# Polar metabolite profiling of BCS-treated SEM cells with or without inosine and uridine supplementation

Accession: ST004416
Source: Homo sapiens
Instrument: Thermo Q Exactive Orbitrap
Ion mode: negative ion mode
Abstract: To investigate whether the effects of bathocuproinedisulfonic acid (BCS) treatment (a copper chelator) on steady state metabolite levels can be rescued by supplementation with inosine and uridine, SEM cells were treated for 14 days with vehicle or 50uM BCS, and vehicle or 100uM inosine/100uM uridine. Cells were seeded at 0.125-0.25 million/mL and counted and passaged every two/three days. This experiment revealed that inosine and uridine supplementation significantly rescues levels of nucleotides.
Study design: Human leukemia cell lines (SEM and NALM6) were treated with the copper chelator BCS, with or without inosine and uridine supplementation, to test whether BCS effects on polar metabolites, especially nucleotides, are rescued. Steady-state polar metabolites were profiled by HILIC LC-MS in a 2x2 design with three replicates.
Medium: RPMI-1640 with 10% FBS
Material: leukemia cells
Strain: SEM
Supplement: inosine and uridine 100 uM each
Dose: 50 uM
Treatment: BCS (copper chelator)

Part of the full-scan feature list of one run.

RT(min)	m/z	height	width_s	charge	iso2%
14.54	158.128	2.1e4	17	-	-
14.56	258.921	1.8e5	176	-	-
14.58	356.026	4.9e4	22	-	-
14.58	350.861	3.7e4	46	-	-
14.58	336.869	2.6e4	21	-	-
14.58	127.078	2.6e4	15	-	-
14.58	313.020	2.5e4	16	-	-
14.58	151.053	2.3e4	38	-	-
14.58	260.929	2.0e4	12	-	-
14.58	118.024	1.9e4	15	-	-
14.58	169.088	1.8e4	17	-	-
14.60	298.914	7.8e4	180	-	-
14.60	320.896	6.4e4	63	-	-
14.60	260.918	2.6e4	22	-	-
14.60	203.021	2.5e4	15	-	-
14.60	572.001	2.3e4	11	-	-
14.62	503.981	2.8e4	24	-	-
14.62	197.098	2.0e4	10	-	-
14.64	276.932	4.0e4	53	-	-
14.64	371.974	2.7e4	22	-	-
14.64	492.932	2.4e4	30	-	-
14.64	108.046	2.3e4	12	-	-
14.64	477.052	2.1e4	17	-	-
14.64	108.023	1.9e4	15	-	-
14.64	155.011	1.9e4	19	-	-
14.66	381.970	9.8e4	33	-	-
14.66	156.945	2.2e4	13	-	-
14.66	139.011	1.9e4	18	-	-
14.66	243.016	1.9e4	11	-	-
14.68	155.990	3.8e4	39	-	-
14.68	286.912	2.5e4	29	-	-
14.68	383.966	1.9e4	6	-	-
14.70	175.019	6.2e4	41	-	-
14.70	281.249	2.5e4	50	-	-
14.70	215.014	2.1e4	13	-	-
14.70	199.098	2.0e4	21	-	-
14.70	341.109	2.0e4	23	-	-
14.70	163.053	2.0e4	7	-	-
14.72	230.980	5.7e4	24	-	-
14.72	243.180	2.3e4	13	-	-
14.72	174.909	1.9e4	15	-	-
14.74	80.965	7.1e5	15	-	-
14.76	384.003	5.9e4	16	-	-
14.76	417.067	4.1e4	124	-	-
14.76	164.985	2.8e4	18	-	-
14.76	102.020	2.6e4	24	-	-
14.76	184.026	2.4e4	22	-	-
14.78	229.977	7.0e5	28	-	-
14.78	254.982	5.6e5	19	1	-
14.78	185.988	2.7e5	33	1	-
14.78	231.973	3.4e4	33	-	-
14.78	389.985	3.3e4	86	-	-
14.78	217.036	2.8e4	23	-	-
14.78	241.218	2.7e4	52	-	-
14.78	123.021	2.4e4	23	-	-
14.78	428.933	2.4e4	53	-	-
14.78	305.015	1.9e4	22	-	-
14.80	275.041	5.3e4	17	-	-
14.80	479.068	4.0e4	48	-	-
14.80	217.977	3.3e4	153	-	-
14.80	238.892	2.9e4	46	-	-
14.80	178.052	2.4e4	18	-	-
14.80	456.940	2.0e4	16	-	-
14.82	112.989	2.1e5	11	-	-
14.82	198.955	1.5e5	275	-	-
14.84	369.003	6.8e4	17	-	-
14.84	176.934	2.5e4	46	-	-
14.84	170.981	2.2e4	29	-	-
14.84	333.019	2.0e4	10	-	-
14.86	302.928	2.1e4	11	-	-
14.88	351.057	3.2e5	5	-	-
14.88	332.062	2.9e5	4	-	-
14.88	175.032	1.4e5	6	-	-
14.88	175.018	1.2e5	6	-	-
14.88	203.021	4.8e4	6	-	-
14.88	175.088	3.5e4	36	-	-
14.88	171.001	2.9e4	33	-	-
14.88	297.917	2.6e4	11	-	-
14.88	174.014	2.5e4	10	-	-
14.88	213.187	2.5e4	30	-	-
14.88	325.014	2.5e4	10	-	-
14.88	401.036	2.0e4	12	-	-
14.88	258.008	1.9e4	17	-	-
14.88	399.014	1.9e4	10	-	-
14.90	129.021	1.2e6	13	-	-
14.90	375.038	5.6e4	7	-	-
14.90	175.036	4.6e4	7	-	-
14.90	572.001	3.7e4	16	-	-
14.90	377.036	3.1e4	10	-	-
14.90	501.216	3.0e4	19	-	-
14.90	177.093	2.7e4	32	-	-
14.90	166.052	2.6e4	47	-	-
14.90	168.083	2.3e4	18	-	-
14.92	80.965	7.1e5	8	-	-
14.92	112.989	2.0e5	16	-	-
14.92	88.040	2.9e4	70	-	-
14.92	379.052	2.5e4	11	-	-
14.92	145.985	1.9e4	18	-	-
14.94	96.960	6.4e5	6	-	-
14.94	314.006	2.8e4	48	-	-
14.94	125.902	2.8e4	34	-	-
14.94	77.970	2.5e4	19	-	-
14.94	130.089	2.4e4	18	-	-
14.94	141.003	2.2e4	5	-	-
14.96	282.993	3.6e4	56	-	-
14.98	354.878	2.7e4	21	-	-
14.98	155.948	2.6e4	58	-	-
14.98	156.945	2.5e4	13	-	-
14.98	276.016	2.2e4	11	-	-
15.00	151.995	3.1e4	51	-	-
15.00	127.041	2.6e4	72	-	-
15.00	199.098	2.4e4	8	-	-
15.00	139.977	2.0e4	10	-	-
15.00	288.975	1.9e4	10	-	-
15.02	378.988	2.4e5	21	1	-
15.02	153.993	3.7e4	113	-	-
15.02	200.003	2.3e4	16	-	-
15.02	228.161	2.2e4	17	-	-
15.06	183.972	2.4e4	15	-	-
15.06	260.918	2.2e4	8	-	-
15.06	152.048	2.1e4	16	-	-
15.08	129.021	1.1e6	7	-	-
15.08	410.983	1.3e5	25	-	-
15.08	336.898	7.4e4	137	-	-
15.08	130.052	2.7e4	39	-	-
15.08	383.967	2.3e4	7	-	-
15.08	154.089	2.1e4	8	-	-
15.11	96.960	6.3e5	19	-	-
15.11	322.980	1.9e5	30	-	-
15.11	220.937	7.1e4	90	-	-
15.11	410.923	4.8e4	22	-	-
15.11	410.744	3.9e4	12	-	-
15.11	135.034	2.4e4	7	-	-
15.11	360.888	2.2e4	22	-	-
15.13	157.015	6.4e4	62	-	-
15.13	414.951	4.0e4	22	-	-
15.13	225.005	3.2e4	24	-	-
15.13	157.052	2.9e4	10	-	-
15.13	165.068	2.5e4	8	-	-
15.13	127.053	2.3e4	16	-	-
15.13	127.078	2.2e4	7	-	-
15.13	184.026	2.0e4	11	-	-
15.15	80.965	8.2e5	28	-	-
15.15	212.974	2.0e5	23	-	-
15.15	167.977	1.5e5	19	1	-
15.15	510.885	8.1e4	16	1	-
15.15	292.982	5.3e4	16	-	-
15.15	197.959	5.1e4	111	-	-
15.15	508.927	4.9e4	18	-	-
15.15	102.742	4.6e4	21	-	-
15.15	806.935	3.5e4	22	-	-
15.15	282.993	3.5e4	66	-	-
15.15	533.058	3.3e4	17	-	-
15.15	324.976	2.9e4	15	-	-
15.15	312.894	2.8e4	42	-	-
15.15	135.046	2.7e4	84	-	-
15.15	410.732	2.7e4	16	-	-
15.15	124.989	2.2e4	18	-	-
15.15	139.011	2.2e4	22	-	-
15.15	118.024	2.2e4	7	-	-
15.15	325.911	2.1e4	15	-	-
15.17	129.021	1.1e6	5	-	-
15.17	138.021	6.7e5	52	-	-
15.17	112.989	1.9e5	5	-	-
15.17	822.930	5.0e4	16	-	-
15.17	319.969	4.0e4	12	-	-
15.17	275.979	3.4e4	28	-	-
15.17	137.045	3.3e4	45	-	-
15.17	153.994	2.8e4	39	-	-
15.17	229.959	2.7e4	13	-	-
15.17	189.041	2.5e4	7	-	-
15.17	173.047	2.4e4	38	-	-
15.19	410.988	1.5e5	22	-	-
15.19	454.923	4.5e4	22	-	-
15.19	169.989	3.6e4	24	-	-
15.19	411.004	3.3e4	17	-	-
15.19	494.916	3.1e4	10	-	-
15.19	215.014	2.9e4	32	-	-
15.19	216.052	2.2e4	17	-	-
15.21	432.942	8.5e4	19	-	-
15.21	323.983	2.7e4	30	-	-
15.21	168.083	2.6e4	11	-	-
15.21	530.909	2.5e4	15	-	-
15.21	174.014	1.9e4	15	-	-
15.21	165.998	1.9e4	10	-	-
15.21	244.987	1.9e4	12	-	-
15.23	268.046	4.0e4	25	-	-
15.23	108.004	3.2e4	46	-	-
15.23	156.945	3.1e4	28	-	-
15.23	134.917	2.8e4	25	-	-
15.23	297.883	2.6e4	10	-	-
15.23	174.938	2.4e4	13	-	-
15.23	163.016	2.4e4	30	-	-
15.23	104.036	2.2e4	22	-	-
15.25	138.021	6.2e5	57	-	-
15.25	112.989	1.7e5	8	-	-
15.25	228.999	1.1e5	18	-	-
15.25	124.005	3.3e4	55	-	-
15.25	167.995	3.3e4	72	-	-
15.25	488.937	2.9e4	16	-	-
15.25	335.902	2.4e4	12	-	-
15.25	213.187	2.4e4	7	-	-
15.25	164.985	2.3e4	17	-	-
15.25	226.013	2.0e4	22	-	-
15.27	259.921	4.1e4	133	-	-
15.27	135.021	3.3e4	73	-	-
15.27	199.955	2.8e4	47	-	-
15.27	219.042	2.8e4	46	-	-
15.27	165.032	2.6e4	18	-	-
15.27	206.031	2.4e4	11	-	-
15.27	228.161	2.3e4	17	-	-
15.29	288.975	2.7e4	12	-	-
15.29	178.052	2.4e4	5	-	-
15.29	607.938	2.2e4	12	-	-
15.31	126.906	2.1e4	19	-	-
15.33	317.015	2.7e4	12	-	-
15.33	227.998	2.5e4	7	-	-
15.33	138.972	1.9e4	6	-	-
15.35	242.961	3.3e4	75	-	-
15.35	77.970	2.5e4	12	-	-
15.37	129.021	1.1e6	16	-	-
15.37	96.960	6.1e5	6	-	-
15.37	271.987	2.2e5	15	1	-
15.37	335.008	1.2e5	22	-	-
15.37	183.001	2.9e4	42	-	-
15.37	143.036	2.8e4	24	-	-
15.37	273.942	2.7e4	29	-	-
15.37	260.929	1.9e4	15	-	-
15.39	396.970	1.3e5	15	-	-
15.39	407.902	3.1e4	28	-	-
15.39	226.182	2.9e4	149	-	-
15.39	139.011	2.8e4	10	-	-
15.39	169.099	2.4e4	29	-	-
15.39	194.988	2.0e4	13	-	-
15.39	289.029	2.0e4	13	-	-
15.41	233.925	3.2e4	12	-	-
15.41	123.021	2.7e4	10	-	-
15.41	260.918	2.4e4	7	-	-
15.41	217.036	2.3e4	30	-	-
15.41	151.995	2.2e4	5	-	-
15.41	155.073	2.1e4	12	-	-
15.41	337.898	2.0e4	15	-	-
15.43	365.994	6.5e4	29	-	-
15.43	309.916	3.3e4	91	-	-
15.43	88.040	3.1e4	91	-	-
15.43	121.001	2.2e4	16	-	-
15.45	245.954	7.8e4	24	-	-
15.45	371.975	2.8e4	12	-	-
15.45	216.052	1.9e4	23	-	-
15.47	243.180	2.6e4	7	-	-
15.47	168.083	2.6e4	15	-	-
15.47	135.058	2.5e4	23	-	-
15.47	244.987	2.3e4	9	-	-
15.47	185.010	2.2e4	13	-	-
15.47	310.878	2.0e4	10	-	-
15.49	141.003	1.5e5	17	-	-
15.49	184.992	5.6e4	18	-	-
15.49	428.933	3.3e4	94	-	-
15.49	206.047	3.1e4	96	-	-
15.49	314.006	3.0e4	24	-	-
15.51	99.009	4.8e5	47	-	-
15.51	444.948	2.5e5	22	1	18
15.51	444.965	5.1e4	19	-	-
15.51	492.863	3.6e4	63	-	-
15.51	350.861	3.2e4	95	-	-
15.51	247.987	2.9e4	32	-	-
15.51	549.932	2.8e4	11	-	-
15.51	173.083	2.5e4	21	-	-
15.51	333.010	2.4e4	11	-	-
15.51	194.047	2.4e4	97	-	-
15.51	499.149	2.2e4	17	-	-
15.51	485.134	2.2e4	11	-	-
15.53	273.883	5.0e4	41	-	-
15.53	365.009	3.2e4	101	-	-
15.53	468.959	3.1e4	46	-	-
15.53	383.968	2.6e4	26	-	-
15.53	310.902	2.4e4	16	-	-
15.53	242.961	2.1e4	23	-	-
15.55	277.943	1.8e5	86	-	-
15.55	195.907	1.3e5	59	-	-
15.55	138.003	6.4e4	34	-	-
15.55	494.890	3.5e4	85	-	-
15.55	127.053	2.5e4	15	-	-
15.55	130.089	2.4e4	29	-	-
15.55	289.029	2.3e4	5	-	-
15.55	216.993	2.2e4	26	-	-
15.55	169.027	2.1e4	9	-	-
15.55	365.036	2.0e4	10	-	-
15.55	127.078	1.9e4	28	-	-
15.57	359.026	4.8e4	22	-	-
15.57	408.003	2.8e4	9	-	-
15.57	124.989	2.5e4	22	-	-
15.57	391.982	2.1e4	15	-	-
15.57	427.958	2.0e4	6	-	-
15.59	389.475	1.6e5	21	2	-
15.59	207.013	3.2e4	21	-	-
15.59	121.001	2.4e4	21	-	-
15.61	80.965	6.2e5	7	-	-
15.61	175.018	1.4e5	15	-	-
15.61	175.034	1.1e5	13	-	-
15.61	278.998	1.1e5	12	-	-
15.61	356.976	9.9e4	10	-	-
15.61	572.001	6.2e4	18	-	-
15.61	294.974	4.9e4	6	-	-
15.61	175.087	3.7e4	34	-	-
15.61	487.200	3.0e4	74	-	-
15.61	193.025	2.6e4	33	-	-
15.61	258.008	2.1e4	21	-	-
15.61	104.036	1.9e4	6	-	-
15.61	198.010	1.8e4	8	-	-
15.63	351.057	1.7e5	8	-	-
15.63	134.867	8.9e4	22	-	-
15.63	175.032	8.0e4	12	-	-
15.63	175.018	7.9e4	13	-	-
15.63	375.038	4.5e4	13	-	-
15.63	501.216	3.9e4	60	-	-
15.63	229.959	3.1e4	105	-	-
15.63	170.981	2.9e4	49	-	-
15.63	328.031	2.7e4	16	-	-
15.63	187.062	2.6e4	104	-	-
15.65	174.964	4.1e4	23	-	-
15.65	288.975	3.4e4	44	-	-
15.65	334.998	2.6e4	91	-	-
15.65	197.978	2.5e4	19	-	-
15.65	233.925	2.3e4	8	-	-
15.65	301.020	2.0e4	8	-	-
15.67	139.011	3.2e4	15	-	-
15.67	341.109	2.7e4	6	-	-
15.67	173.047	2.6e4	23	-	-
15.67	515.231	2.3e4	7	-	-
15.67	206.031	2.2e4	26	-	-
15.69	779.962	1.3e5	27	1	27
15.69	185.970	2.7e4	38	-	-
15.69	482.961	2.7e4	34	-	-
15.69	197.997	2.4e4	110	-	-
15.69	327.181	2.1e4	15	-	-
15.71	112.990	1.8e5	16	-	-
15.71	291.953	2.9e4	34	-	-
15.71	414.845	2.6e4	15	-	-
15.71	213.187	2.5e4	34	-	-
15.71	293.997	2.4e4	22	-	-
15.71	154.986	2.4e4	10	-	-
15.71	395.170	2.2e4	16	-	-
15.73	129.021	1.2e6	13	-	-
15.73	80.965	6.9e5	11	-	-
15.73	125.901	3.0e4	28	-	-
15.73	427.958	2.9e4	38	-	-
15.73	78.959	2.8e4	22	-	-
15.73	100.012	2.8e4	58	-	-
15.73	174.938	2.3e4	29	-	-
15.75	139.011	2.3e4	10	-	-
15.75	309.985	2.2e4	27	-	-
15.77	363.977	2.7e5	23	1	-
15.77	126.987	2.5e4	27	-	-
15.77	277.056	2.1e4	10	-	-
15.79	550.919	3.6e4	79	-	-
15.79	184.962	2.9e4	47	-	-
15.79	297.917	2.6e4	34	-	-
15.81	136.941	3.2e4	113	-	-
15.81	143.036	2.2e4	12	-	-
15.81	169.088	2.0e4	13	-	-
15.83	155.073	2.7e4	10	-	-
15.83	170.997	2.5e4	21	-	-
15.83	123.058	2.2e4	32	-	-
15.83	178.935	2.1e4	12	-	-
15.83	233.031	2.0e4	10	-	-
15.83	242.905	2.0e4	26	-	-
15.83	137.045	1.9e4	13	-	-
15.85	279.939	2.2e4	22	-	-
15.85	338.989	2.2e4	24	-	-
15.85	193.025	2.2e4	21	-	-
15.85	77.970	2.1e4	21	-	-
15.85	234.922	2.1e4	16	-	-
15.85	131.073	2.0e4	18	-	-
15.85	216.052	1.9e4	12	-	-
15.87	96.970	3.6e5	15	-	-
15.87	405.031	7.0e4	18	-	-
15.87	314.006	2.5e4	55	-	-
15.87	153.994	2.2e4	13	-	-
15.87	198.987	2.2e4	29	-	-
15.87	260.929	2.1e4	18	-	-
15.89	332.063	2.8e5	5	-	-
15.89	351.057	1.6e5	6	-	-
15.89	132.869	1.4e5	178	-	-
15.89	175.034	9.5e4	17	-	-
15.89	253.002	8.4e4	9	-	-
15.89	302.052	6.7e4	6	-	-
15.89	304.067	5.2e4	6	-	-
15.89	175.036	4.0e4	34	-	-
15.89	337.041	3.6e4	64	-	-
15.89	203.021	3.2e4	6	-	-
15.89	295.885	3.0e4	51	-	-
15.89	182.994	2.9e4	10	-	-
15.89	130.052	2.9e4	39	-	-
15.89	269.212	2.7e4	97	-	-
15.89	166.045	2.6e4	38	-	-
15.89	376.861	2.3e4	7	-	-
15.89	123.030	1.8e4	10	-	-
15.91	108.005	2.5e4	92	-	-
15.91	399.014	2.4e4	12	-	-
